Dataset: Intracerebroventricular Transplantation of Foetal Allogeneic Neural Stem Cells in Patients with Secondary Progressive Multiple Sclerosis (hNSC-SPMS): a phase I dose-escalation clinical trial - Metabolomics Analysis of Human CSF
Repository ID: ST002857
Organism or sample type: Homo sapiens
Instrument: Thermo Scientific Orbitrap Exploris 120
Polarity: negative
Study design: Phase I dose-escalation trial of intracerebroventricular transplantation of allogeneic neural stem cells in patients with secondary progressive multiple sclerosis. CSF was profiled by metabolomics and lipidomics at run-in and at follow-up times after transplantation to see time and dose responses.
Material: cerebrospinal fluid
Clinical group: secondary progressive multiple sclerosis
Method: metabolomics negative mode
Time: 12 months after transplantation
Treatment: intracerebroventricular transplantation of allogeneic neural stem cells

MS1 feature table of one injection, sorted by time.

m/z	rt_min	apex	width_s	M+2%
317.0546	2.44	2.2e5	2	-
549.2896	2.44	1.7e5	8	-
138.8601	2.44	1.6e5	3	-
421.3091	2.45	8.1e5	3	31
745.1181	2.45	7.5e5	2	55
241.0390	2.45	6.8e5	1	-
617.4822	2.45	3.1e5	1	-
783.0926	2.45	3.0e5	3	-
537.1144	2.45	2.2e5	2	-
655.0683	2.45	2.2e5	4	-
611.3292	2.45	2.0e5	5	-
734.1735	2.45	1.4e5	4	-
445.3535	2.45	1.4e6	3	-
573.0908	2.45	9.8e5	4	68
483.0407	2.45	3.8e5	1	-
92.0254	2.45	3.7e5	4	-
858.0931	2.45	2.3e5	2	-
167.0201	2.45	1.7e5	1	-
594.3758	2.45	1.6e5	4	-
507.0484	2.45	1.5e5	5	-
282.9951	2.45	1.5e5	3	-
523.0622	2.46	1.2e6	1	-
433.0664	2.46	1.2e6	1	-
445.0848	2.46	6.1e5	1	-
523.1165	2.46	6.0e5	2	-
228.9661	2.46	5.5e5	1	-
503.0658	2.46	4.4e5	1	-
93.0194	2.46	4.0e5	1	-
389.2918	2.46	3.7e5	2	-
525.0592	2.46	3.7e5	1	-
377.0391	2.46	2.2e5	1	-
586.0578	2.46	2.2e5	3	-
317.0783	2.46	1.9e5	3	-
551.3626	2.46	1.3e5	4	-
340.2033	2.46	9.6e4	6	-
611.3835	2.46	2.6e5	7	-
169.8338	2.46	1.7e5	5	-
300.2625	2.46	1.0e5	2	-
731.0666	2.46	8.6e5	6	45
409.2540	2.46	5.3e5	1	-
859.0910	2.46	3.7e5	2	33
125.9003	2.46	3.1e5	11	-
613.0757	2.46	2.0e5	1	-
506.0518	2.46	1.8e5	4	-
471.2636	2.46	1.3e5	4	-
529.4658	2.47	1.5e6	1	-
607.4431	2.47	5.9e5	1	-
673.5625	2.47	3.5e5	1	-
633.0573	2.47	3.4e5	1	-
597.0813	2.47	3.3e5	3	-
281.1735	2.47	3.1e5	2	-
888.6243	2.47	2.5e5	1	-
821.1166	2.47	2.2e5	2	-
405.3043	2.47	1.1e5	6	-
167.8367	2.47	1.6e5	8	-
945.1832	2.47	1.5e5	4	-
527.2536	2.47	1.3e5	3	-
669.2984	2.47	8.2e4	6	-
299.2592	2.48	4.9e5	2	-
92.9280	2.48	1.4e5	6	-
930.1333	2.48	1.4e5	5	-
392.3172	2.48	1.2e5	2	-
593.1224	2.48	1.1e5	5	-
520.3939	2.48	8.8e4	4	-
433.1027	2.48	1.1e6	2	-
316.0569	2.48	3.8e5	2	-
785.0537	2.48	3.1e5	1	70
896.1552	2.48	1.8e5	8	-
367.2226	2.48	1.1e5	4	-
135.0425	2.48	8.4e4	5	-
173.0456	2.48	8.0e4	5	-
659.0272	2.49	4.1e5	1	32
317.0546	2.49	2.8e5	1	-
301.0410	2.49	2.4e5	2	-
431.0326	2.49	1.9e5	3	-
391.2889	2.49	1.1e5	6	-
284.2677	2.49	1.1e5	6	-
117.0557	2.49	8.9e4	4	-
372.0654	2.49	7.2e4	2	-
526.2031	2.49	7.0e4	5	-
427.0673	2.49	8.1e5	2	-
450.0929	2.49	5.8e5	2	16
351.2028	2.49	3.8e5	5	-
357.0682	2.49	2.1e5	2	-
281.2486	2.49	1.2e5	6	-
583.0832	2.49	1.1e5	2	-
171.1391	2.49	1.1e5	6	-
462.1159	2.49	9.0e4	5	-
377.2990	2.49	7.8e4	5	-
509.0102	2.49	7.7e4	2	-
134.0472	2.49	6.7e4	5	-
463.1131	2.50	2.5e5	1	-
775.2020	2.50	1.8e5	2	52
93.0206	2.50	1.5e5	4	-
379.0504	2.50	1.4e5	1	-
248.5817	2.50	1.4e5	6	-
377.0211	2.50	7.0e4	2	-
271.2279	2.50	3.6e5	1	-
375.0246	2.50	3.3e5	3	-
649.0523	2.50	1.6e5	2	-
435.0991	2.50	1.6e5	3	-
418.3441	2.50	1.5e5	5	-
430.1032	2.50	1.3e5	2	-
377.2904	2.50	1.2e5	3	-
256.2364	2.50	1.2e5	5	-
269.2123	2.50	1.2e5	2	-
293.1794	2.50	1.1e5	5	-
391.0909	2.50	1.1e5	1	-
651.0501	2.50	9.6e4	2	-
367.2696	2.50	7.6e4	5	-
445.0847	2.50	4.4e5	3	-
327.0941	2.50	2.9e5	1	-
392.3094	2.50	2.8e5	6	-
613.0759	2.50	2.0e5	2	-
417.3222	2.50	1.8e5	6	-
307.1944	2.50	1.7e5	6	-
351.0521	2.50	1.2e5	5	-
943.1842	2.50	1.0e5	6	-
474.3878	2.50	8.3e4	5	-
226.0110	2.50	7.7e4	2	-
353.2001	2.50	7.3e4	2	-
361.2781	2.50	7.2e4	2	-
559.0388	2.51	8.6e5	1	56
493.0695	2.51	6.5e5	1	-
510.0597	2.51	5.4e5	2	-
524.0618	2.51	3.9e5	1	-
487.0336	2.51	3.1e5	2	-
525.0589	2.51	2.5e5	1	-
389.0767	2.51	1.1e5	4	-
563.0327	2.51	1.1e5	2	-
485.2710	2.51	1.0e5	4	-
512.0569	2.51	9.6e4	1	-
537.3834	2.51	8.9e4	5	-
342.1727	2.51	8.0e4	1	-
223.0824	2.51	7.3e4	2	-
645.1304	2.51	1.3e6	2	57
391.3150	2.51	9.3e5	6	-
357.0137	2.51	8.2e5	3	17
579.1248	2.51	2.9e5	2	34
723.1080	2.51	2.1e5	1	84
306.1967	2.51	1.6e5	6	-
508.0308	2.51	1.0e5	4	-
71.0139	2.51	7.7e4	6	-
225.0076	2.52	1.5e6	3	-
263.2017	2.52	7.7e5	1	-
259.1191	2.52	3.8e5	1	-
573.0910	2.52	2.9e5	2	46
277.1297	2.52	2.4e5	1	-
672.1492	2.52	2.0e5	2	-
341.2697	2.52	1.9e5	1	-
385.1461	2.52	1.7e5	1	-
277.1843	2.52	1.2e5	6	-
118.0159	2.52	1.2e5	6	-
255.0878	2.52	1.0e5	3	-
709.0556	2.52	9.7e4	3	-
467.1235	2.52	9.6e4	4	-
673.0790	2.52	9.1e4	2	-
614.0760	2.52	8.9e4	1	-
732.1162	2.52	7.6e4	1	-
341.1740	2.52	1.1e6	7	47
555.4815	2.52	8.2e5	1	-
597.0811	2.52	6.6e5	2	39
633.0577	2.52	4.6e5	1	72
307.1891	2.52	2.5e5	1	-
525.2013	2.52	2.1e5	6	-
633.4587	2.52	2.1e5	2	-
226.0073	2.52	2.1e5	3	-
180.0336	2.52	1.6e5	5	-
805.1041	2.52	1.5e5	4	-
299.2016	2.52	1.4e5	1	-
699.5783	2.52	1.0e5	1	-
149.0608	2.52	8.6e4	5	-
179.0350	2.52	6.8e4	3	-
306.2015	2.53	3.3e5	8	-
669.1205	2.53	2.4e5	3	37
275.0364	2.53	1.7e5	6	-
707.0946	2.53	1.6e5	2	-
129.0557	2.53	1.4e5	4	-
392.3175	2.53	1.3e5	4	-
329.2882	2.53	1.3e5	4	-
706.0976	2.53	1.2e5	2	-
521.1374	2.53	1.1e5	5	-
579.0693	2.53	1.1e5	3	-
600.1099	2.53	1.0e5	2	-
563.2482	2.53	9.1e4	4	-
426.1870	2.53	8.9e4	4	-
401.1407	2.53	7.4e4	5	-
221.1215	2.53	3.3e5	6	-
367.2153	2.53	1.9e5	6	-
677.5494	2.53	1.6e5	8	-
809.0439	2.53	1.2e5	1	-
810.0438	2.53	1.0e5	2	-
156.9123	2.53	9.7e4	5	-
241.0721	2.53	7.9e4	4	-
596.1017	2.54	1.1e5	2	-
171.1027	2.54	1.0e5	4	-
495.3179	2.54	6.9e4	5	-
659.0814	2.54	9.7e5	1	34
662.0561	2.54	7.7e5	1	33
347.2439	2.54	6.5e5	1	-
